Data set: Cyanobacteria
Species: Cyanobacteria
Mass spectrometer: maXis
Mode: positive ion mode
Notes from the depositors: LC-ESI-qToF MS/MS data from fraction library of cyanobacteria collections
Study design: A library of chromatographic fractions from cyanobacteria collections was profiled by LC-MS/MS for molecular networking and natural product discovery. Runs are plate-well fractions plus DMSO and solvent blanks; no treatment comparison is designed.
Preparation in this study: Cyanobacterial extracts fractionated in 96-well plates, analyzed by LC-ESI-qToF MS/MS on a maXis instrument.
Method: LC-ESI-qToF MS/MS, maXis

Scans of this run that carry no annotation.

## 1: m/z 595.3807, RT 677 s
595.3796	100
592.8956	9
576.5682	8
547.2864	11
525.2895	14
521.5806	10
461.0290	8
418.9782	9
226.9516	18
158.9670	15

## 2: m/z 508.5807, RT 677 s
508.5796	100
505.2944	19
470.3305	19
469.3258	38
466.4875	14
442.3015	14
441.2933	24
439.2543	11
439.1508	13
111.0444	12

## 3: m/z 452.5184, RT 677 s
452.5181	100
450.7598	9
449.7505	9
405.1379	9
385.2349	14
381.2958	13
366.2711	11
339.2102	11
310.2084	9
185.1302	11

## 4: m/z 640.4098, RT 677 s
640.4138	100
637.4354	30
637.4010	25
637.3425	41
569.3121	71
441.3069	26
301.2131	29
283.2594	62
242.9267	37
226.9492	55

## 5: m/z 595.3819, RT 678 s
595.3798	100
576.5615	10
538.5948	11
525.2775	16
524.2943	8
362.9233	14
282.2871	7
226.9508	25
184.8840	7
158.9668	9

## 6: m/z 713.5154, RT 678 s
713.5136	100
711.4238	32
710.4449	9
523.6292	9
430.8992	11
337.1563	11
294.9427	9
226.9472	12
203.1297	9
184.8889	9

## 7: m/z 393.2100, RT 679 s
393.2079	100
391.2498	4
391.1984	7
358.6624	4
325.0255	5
256.0146	5
253.0616	4
226.9535	8
172.1094	4
161.0199	4

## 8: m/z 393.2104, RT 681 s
393.2102	100
391.2865	5
388.2806	5
261.1261	5
226.9491	5
197.2007	6
196.9744	5
178.9493	5
167.0279	8
158.9681	11

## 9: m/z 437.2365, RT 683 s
437.2360	100
435.2043	6
371.1558	7
320.8849	7
265.2297	7
243.9115	6
242.2793	7
184.8887	12
184.1273	6
99.1186	6

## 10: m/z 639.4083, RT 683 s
639.4057	100
637.4213	10
637.3519	10
636.4229	12
569.3179	11
437.1615	9
396.2112	10
362.9312	14
283.2643	12
226.9527	10

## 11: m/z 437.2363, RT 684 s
437.2336	100
435.2865	7
434.7555	6
434.2835	9
320.8659	10
301.2135	6
300.9545	7
239.1482	6
162.9987	6
129.9878	7

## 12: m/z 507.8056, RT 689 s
507.8019	96
504.5009	49
469.3218	97
441.2964	44
437.2300	100
371.1626	56
282.3221	56
231.2156	47
226.9473	50
155.0681	45

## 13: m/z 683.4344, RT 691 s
683.4359	100
681.8819	13
681.3682	12
430.0992	9
429.0911	10
360.0301	8
359.0377	8
355.0681	6
341.0227	6
226.0406	8

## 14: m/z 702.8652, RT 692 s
699.5266	16
698.9886	40
566.8866	26
498.9004	24
431.9113	17
430.9135	75
362.9273	32
265.9605	19
226.9520	100
158.9657	34

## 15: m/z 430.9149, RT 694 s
429.3204	32
429.2895	13
428.2898	9
428.2461	13
347.2932	10
311.2952	16
265.9692	9
265.1519	10
226.9515	100
158.9645	21

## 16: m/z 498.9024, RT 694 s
497.3001	15
497.2230	13
496.3301	12
495.5696	9
455.3162	12
430.9216	8
362.9305	19
294.9349	9
226.9517	100
158.9614	13

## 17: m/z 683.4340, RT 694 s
683.4343	100
681.8835	8
681.6388	8
681.3843	28
613.3426	10
395.9022	7
341.0135	9
283.2609	9
179.0346	8
80.1092	7

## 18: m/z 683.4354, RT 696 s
683.4312	100
681.8862	13
681.5959	12
681.3840	8
615.3461	8
429.0804	8
362.9220	9
239.1295	9
226.9509	8
150.1277	9

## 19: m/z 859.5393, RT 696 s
859.5399	100
857.5892	11
715.7775	13
547.2330	10
504.2443	20
503.2474	17
488.8910	9
441.2932	17
379.9069	13
362.9235	16

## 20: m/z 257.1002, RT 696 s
257.1010	100
255.1894	6
255.1591	5
239.2680	8
239.1510	12
238.0575	9
222.9507	7
214.1219	6
195.0933	6
177.1036	5

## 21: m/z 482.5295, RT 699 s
482.5292	83
480.5139	100
442.3007	5
441.2973	27
338.8152	5
258.2773	8
256.2633	9
254.2865	7
214.1251	5
199.0946	7

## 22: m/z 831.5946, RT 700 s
831.5985	100
829.7216	18
829.5002	13
828.7060	14
827.7004	18
719.4713	29
430.9051	11
265.9595	11
227.9594	12
226.9490	27

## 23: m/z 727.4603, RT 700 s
727.4610	100
725.4480	10
725.3956	13
686.4455	8
685.4346	15
657.3663	11
430.9093	10
297.2889	8
253.8831	7
158.9681	9

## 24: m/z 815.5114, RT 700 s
815.5151	100
813.4890	17
542.9291	14
430.9124	17
252.8760	10
226.9514	25
209.0388	11
158.9677	9
151.1382	11
150.1261	14

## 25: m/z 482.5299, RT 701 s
482.5282	100
480.5120	91
442.2984	7
441.2950	23
282.3142	11
256.2592	13
255.2891	9
254.2840	13
243.9512	7
121.1068	7

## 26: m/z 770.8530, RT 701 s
702.8701	15
636.4130	14
634.8737	33
634.3973	20
566.8877	24
498.8968	37
430.9137	44
362.9231	25
226.9516	100
158.9620	30

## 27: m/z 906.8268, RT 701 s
904.5629	22
903.5594	27
838.8300	18
702.8519	20
566.8862	21
430.9173	17
362.9276	24
294.9418	18
226.9499	100
158.9630	17

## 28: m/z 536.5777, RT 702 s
536.5732	100
534.5565	3
533.3574	5
494.5279	6
492.5568	6
458.9477	4
362.9274	4
284.2947	7
265.9611	10
226.9456	5

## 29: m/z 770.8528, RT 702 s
767.5068	15
634.8663	25
566.8937	51
498.9011	50
430.9151	35
362.9300	14
265.9716	14
226.9523	100
158.9833	16
158.9622	34

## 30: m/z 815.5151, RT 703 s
815.5115	100
812.6950	12
676.9111	12
515.8980	11
498.9103	16
393.2798	12
332.2412	12
266.0138	12
226.9535	26
150.1273	13

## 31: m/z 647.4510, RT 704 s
647.4477	100
645.5008	18
644.3445	11
535.3362	11
447.9025	13
430.9245	11
362.9254	13
265.9609	15
226.9481	11
158.9625	16

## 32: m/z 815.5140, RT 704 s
815.5089	100
813.6373	10
470.9455	9
413.2131	10
371.1777	10
270.9707	14
259.8277	9
226.9527	17
158.9651	16
120.9886	12

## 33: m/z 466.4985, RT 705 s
466.4952	100
464.5210	13
464.2728	16
463.7726	36
463.2819	18
265.9622	14
243.9399	14
242.2480	22
226.9519	19
172.1197	12

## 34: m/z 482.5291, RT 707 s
482.5286	100
480.5124	20
464.5169	6
441.2955	17
349.1193	4
282.3155	4
258.2750	6
255.2856	4
254.2852	16
140.9842	4

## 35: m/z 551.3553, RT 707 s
551.3517	100
549.5991	11
548.5918	11
504.3058	11
503.2650	15
482.2518	18
481.2640	23
369.2859	9
200.1034	10
150.1265	10

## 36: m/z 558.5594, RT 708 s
558.5534	100
555.3162	23
516.5012	12
426.2274	8
401.2570	8
367.9676	10
358.4400	8
284.9049	8
259.1255	8
225.1338	8

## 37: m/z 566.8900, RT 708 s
565.3354	28
529.8240	17
511.5766	19
510.5502	17
431.9162	19
430.9152	25
362.9246	58
294.9368	47
226.9523	100
158.9655	44

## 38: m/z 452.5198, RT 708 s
452.5171	100
448.3118	7
413.2679	8
393.1967	7
353.1033	7
300.9710	8
256.2694	7
226.9621	7
158.0161	7
150.1241	6

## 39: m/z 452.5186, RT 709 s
452.5186	100
441.7495	7
434.2896	7
408.3241	10
385.1718	11
352.1377	7
308.3316	7
242.2827	8
188.0987	7
122.8586	7

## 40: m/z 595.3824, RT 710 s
595.3760	100
593.8413	10
593.4811	9
525.2917	22
506.5575	10
505.3699	9
294.9419	11
282.3120	13
254.2851	11
158.9642	16

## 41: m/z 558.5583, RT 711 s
558.5590	100
516.5114	7
489.3495	6
488.2627	6
415.1546	7
255.2963	6
226.9869	6
226.9539	6
185.1414	7
158.9613	8

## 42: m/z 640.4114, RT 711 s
640.4088	100
638.6729	23
637.8536	49
637.4097	21
637.3448	49
570.3201	25
298.2781	19
285.1412	19
283.2578	20
265.9615	29

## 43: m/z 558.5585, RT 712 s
558.5586	100
555.4372	8
555.3351	8
516.5076	10
515.3301	9
363.1614	7
354.8971	8
200.9550	10
158.9637	8
150.1415	7

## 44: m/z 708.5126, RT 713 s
708.5096	64
705.4622	17
664.4612	14
663.4529	45
552.3304	29
551.3266	44
496.2652	22
495.2663	100
439.2013	26
226.9477	37

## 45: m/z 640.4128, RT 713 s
640.4124	100
638.6776	21
638.4690	20
638.4119	38
638.3623	23
637.8474	50
569.3065	31
502.8825	20
405.9561	23
398.2220	22

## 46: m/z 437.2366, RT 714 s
437.2331	100
435.3557	6
434.3306	5
434.2603	8
398.2403	6
372.8738	6
338.1325	5
265.9583	5
255.1424	5
184.8969	5

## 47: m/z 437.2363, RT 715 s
437.2353	100
434.3441	5
434.2922	5
406.7136	5
397.2528	6
371.1691	11
252.8751	4
158.9622	4
151.0425	5
135.0020	6

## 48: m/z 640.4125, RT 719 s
640.4138	100
638.6039	27
638.3985	34
637.5324	24
637.3984	39
311.2997	43
283.2656	46
226.9544	31
158.9625	33
108.0844	31

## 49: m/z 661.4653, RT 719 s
661.4677	100
659.8632	20
659.3658	27
658.3818	20
549.3350	18
526.3580	14
524.8159	13
437.2134	23
377.1897	13
226.9559	26

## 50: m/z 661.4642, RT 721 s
661.4639	100
659.8779	11
659.3682	13
550.3490	11
489.3169	26
437.2172	18
377.1948	11
331.1873	10
225.0748	20
207.0723	10

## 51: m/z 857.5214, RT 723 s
857.5226	100
854.5959	13
651.8777	23
504.2447	21
503.2476	52
466.5387	14
430.9169	12
243.9385	13
226.9518	34
158.9650	17

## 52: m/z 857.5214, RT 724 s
857.5195	100
813.5452	11
583.8856	11
504.2479	12
503.2442	56
441.2884	14
265.9590	11
226.9521	35
217.1016	14
158.9534	12

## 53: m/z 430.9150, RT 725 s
429.3169	18
429.2747	7
415.2720	9
389.1738	9
311.2914	12
265.9617	8
228.9511	7
226.9510	100
226.9109	9
158.9644	21

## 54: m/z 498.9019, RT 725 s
497.3047	12
496.5514	22
496.3179	14
495.5675	11
455.3157	12
430.9093	10
362.9270	29
227.9554	16
226.9496	100
158.9640	31

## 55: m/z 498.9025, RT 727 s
497.3099	6
497.0511	6
496.3325	6
496.3015	9
455.3058	6
362.9260	8
294.9409	11
227.9511	11
226.9505	100
158.9636	19

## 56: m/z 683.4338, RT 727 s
683.4286	100
681.4493	16
679.5038	10
639.4024	9
566.8772	10
522.5822	12
465.0765	10
430.9149	10
385.1443	10
226.9506	30

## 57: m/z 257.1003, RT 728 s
257.0998	100
255.2199	4
255.1881	5
240.1588	4
227.0858	7
214.1277	5
201.0962	5
187.0582	5
174.1183	4
120.9846	5

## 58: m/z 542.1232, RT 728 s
542.1230	100
540.5984	20
539.5964	40
539.3101	39
538.5886	50
336.9236	28
300.0680	24
270.9813	25
150.1284	21
129.9901	22

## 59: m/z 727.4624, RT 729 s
727.4587	100
725.1733	7
724.5101	7
687.4511	8
686.4394	20
685.4341	52
659.3956	7
430.9156	10
216.1212	7
122.0948	16

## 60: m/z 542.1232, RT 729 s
542.1217	100
540.5405	36
539.5916	44
539.4999	41
539.3128	44
538.5988	37
523.1338	41
496.5507	35
404.9134	33
286.3044	35

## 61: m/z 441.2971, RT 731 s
441.2945	100
439.3232	4
439.2377	6
438.4997	9
438.2426	8
371.1584	11
315.1548	5
243.1211	4
223.1042	4
145.1448	4

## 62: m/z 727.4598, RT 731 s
727.4570	100
723.4910	8
686.4294	19
685.4297	26
657.3585	7
238.0708	6
226.9495	11
216.9199	6
158.9669	9
122.0960	6

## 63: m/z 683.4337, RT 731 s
683.4321	100
681.5620	8
663.4442	10
430.9200	10
411.1107	8
274.0845	9
226.9525	11
174.0464	7
158.9678	8
150.1271	12

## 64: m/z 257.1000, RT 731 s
257.0979	100
255.1635	11
255.1261	9
255.0565	9
239.1512	5
197.1157	9
175.9868	8
175.1167	9

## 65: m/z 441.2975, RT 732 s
441.2960	100
439.2340	8
438.4993	10
438.2335	19
411.2410	5
371.1657	6
254.2883	5
217.1022	4
160.1775	5
130.1554	5

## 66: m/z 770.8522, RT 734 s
702.8650	19
634.8717	22
566.8876	38
498.8961	52
430.9095	45
362.9230	44
265.9549	15
242.9383	19
226.9520	100
158.9650	42

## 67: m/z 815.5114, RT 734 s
815.5070	100
813.6325	10
748.6230	9
446.8794	10
430.9151	12
361.0288	11
343.0577	10
226.9499	11
158.9643	9
150.1268	17

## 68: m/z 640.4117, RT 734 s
640.4111	100
637.3925	29
637.3436	32
607.4081	22
570.3132	25
569.3148	36
520.5712	22
283.2598	34
142.9521	24
108.0764	31

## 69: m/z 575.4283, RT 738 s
575.4251	100
573.8423	9
541.3599	5
490.5451	5
464.3069	7
463.3020	10
440.9419	7
439.1384	6
351.1727	6
232.9736	8

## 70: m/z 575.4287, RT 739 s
575.4283	100
572.5552	8
536.5690	7
463.2972	9
441.3006	10
440.8094	8
430.9149	8
351.1786	10
265.9589	10
226.9803	8

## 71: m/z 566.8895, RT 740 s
565.3571	15
564.6533	11
564.5984	11
522.5626	21
431.9541	12
430.9109	46
362.9251	100
294.9360	36
226.9512	69
158.9632	26

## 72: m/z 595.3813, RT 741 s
595.3806	100
593.3356	15
592.6353	10
558.5591	11
526.2915	9
525.2934	23
362.9300	12
322.0019	9
226.9524	12
158.9622	9

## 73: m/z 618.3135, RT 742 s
580.2820	19
578.2877	23
577.2852	44
523.2242	36
521.2235	62
335.0662	34
334.0706	20
333.0681	100
317.0516	30
315.0574	76

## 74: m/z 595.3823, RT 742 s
595.3808	100
593.8796	11
593.3633	14
593.3196	21
525.2830	12
509.2705	12
362.9271	10
268.3080	11
226.9495	22
158.9628	29

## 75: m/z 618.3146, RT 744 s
579.2833	43
577.2847	79
523.2196	28
522.2315	30
521.2237	73
335.0668	38
333.0705	79
317.0546	59
316.0632	27
315.0576	100

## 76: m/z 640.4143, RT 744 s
640.4113	100
637.4090	22
637.3350	29
465.2238	19
371.1728	26
311.2985	20
283.2610	40
232.9805	24
226.9463	21
160.9672	21

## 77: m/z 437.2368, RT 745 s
437.2344	100
435.2149	6
434.2771	10
393.2291	6
371.1581	10
367.1516	6
320.8614	8
315.1490	6
226.9534	10
203.1160	6

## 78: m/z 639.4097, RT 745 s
639.4066	100
637.8476	9
637.3998	16
637.3816	11
637.3637	10
636.6414	8
569.3068	17
437.2400	7
226.9502	9
158.9621	9

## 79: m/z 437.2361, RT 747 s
437.2336	100
435.2800	12
435.2010	5
434.3066	5
428.2722	6
371.1596	11
300.9744	10
243.9482	6
188.9950	7
184.8886	8

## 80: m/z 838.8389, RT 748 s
770.8605	9
703.8619	9
702.8662	44
634.8709	25
566.8905	27
498.9021	12
430.9117	14
362.9277	35
226.9523	100
158.9634	16

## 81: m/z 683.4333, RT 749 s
683.4333	100
681.3802	17
664.6483	7
613.3477	8
466.5284	9
378.2001	8
264.0955	7
226.9538	14
158.9642	14
150.1303	10

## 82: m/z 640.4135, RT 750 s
640.4075	100
637.3942	32
637.3596	79
570.3246	40
569.3116	30
437.8739	32
430.9157	28
265.9567	28
226.9513	71
158.9633	43
